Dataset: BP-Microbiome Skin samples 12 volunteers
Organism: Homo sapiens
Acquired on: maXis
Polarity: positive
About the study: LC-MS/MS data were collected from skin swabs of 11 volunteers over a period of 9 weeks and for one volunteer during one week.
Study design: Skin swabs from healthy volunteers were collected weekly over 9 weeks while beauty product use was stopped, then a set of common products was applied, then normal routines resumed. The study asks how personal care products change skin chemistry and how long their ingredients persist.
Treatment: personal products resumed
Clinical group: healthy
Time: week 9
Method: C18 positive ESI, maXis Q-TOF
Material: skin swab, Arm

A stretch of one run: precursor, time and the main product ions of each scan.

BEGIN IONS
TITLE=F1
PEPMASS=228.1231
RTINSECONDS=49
95.0832 91
111.9707 96
151.0794 60
165.0469 75
167.9712 94
169.0912 32
190.9084 100
193.0458 47
194.0497 83
228.1245 96
END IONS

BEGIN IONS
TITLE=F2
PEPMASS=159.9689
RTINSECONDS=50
97.9698 44
98.1016 12
115.0906 27
118.1022 40
141.0599 52
141.9535 29
141.9772 42
159.9715 100
END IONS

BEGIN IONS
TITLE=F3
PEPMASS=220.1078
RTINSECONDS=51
90.9725 56
102.9930 53
132.0955 59
175.0966 61
176.1169 100
176.1504 54
178.9237 38
181.0653 50
212.0294 28
END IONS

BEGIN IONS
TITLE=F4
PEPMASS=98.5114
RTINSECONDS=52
89.5014 73
98.5116 100
END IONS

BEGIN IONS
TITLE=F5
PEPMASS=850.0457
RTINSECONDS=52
218.9628 29
232.9185 23
235.0531 25
248.9178 33
286.9823 29
288.0036 15
386.9808 23
413.0996 25
429.0938 15
430.1075 17
471.9597 17
473.9094 15
520.9958 16
540.8374 26
544.9598 19
547.0687 24
564.9790 18
566.9369 20
578.9658 26
618.8723 23
656.2175 21
675.9747 23
676.9673 28
683.5624 32
696.0458 21
712.8820 17
725.4149 24
788.9805 22
790.0027 20
805.6797 16
807.9990 100
808.1926 15
809.0153 16
809.0295 27
810.0134 29
831.5522 17
END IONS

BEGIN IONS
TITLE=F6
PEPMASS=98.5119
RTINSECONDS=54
79.0193 100
END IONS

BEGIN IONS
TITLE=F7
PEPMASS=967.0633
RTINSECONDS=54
247.9277 19
367.8923 8
407.8679 13
443.6525 11
451.9564 15
452.9627 10
453.9321 11
454.9153 12
499.4126 10
507.9830 11
536.0862 12
542.9615 10
565.9670 8
566.0427 24
657.9551 13
666.9191 10
673.7902 16
677.9556 10
678.0052 14
678.9860 14
692.7718 9
714.0980 11
727.7351 9
769.9587 18
776.9879 7
789.9784 13
790.4721 10
821.9724 10
827.5157 14
838.3072 12
884.2577 12
921.7886 11
922.0117 100
923.0050 15
924.0176 10
925.3287 16
END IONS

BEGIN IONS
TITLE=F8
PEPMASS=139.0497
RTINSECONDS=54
84.9590 54
84.9732 30
102.9688 46
116.9664 34
120.9810 52
121.0400 45
139.0481 100
END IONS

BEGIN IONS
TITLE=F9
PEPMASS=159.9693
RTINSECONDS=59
97.9678 23
113.9607 29
120.9820 28
121.0673 13
131.9753 39
132.0841 21
141.0525 46
141.9558 26
143.0688 35
159.9676 100
END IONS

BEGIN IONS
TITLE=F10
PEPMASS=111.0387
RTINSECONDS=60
77.9959 56
79.0193 54
87.0009 100
88.0218 40
91.0237 45
96.0064 9
98.8848 23
99.0128 63
99.0945 13
END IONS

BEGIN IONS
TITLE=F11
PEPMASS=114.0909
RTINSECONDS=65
114.0914 100
114.2051 13
END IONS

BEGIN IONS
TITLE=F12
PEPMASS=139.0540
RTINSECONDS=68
79.0176 9
80.9609 25
84.9582 100
102.9705 75
120.9580 36
120.9788 70
121.0370 46
128.0082 43
END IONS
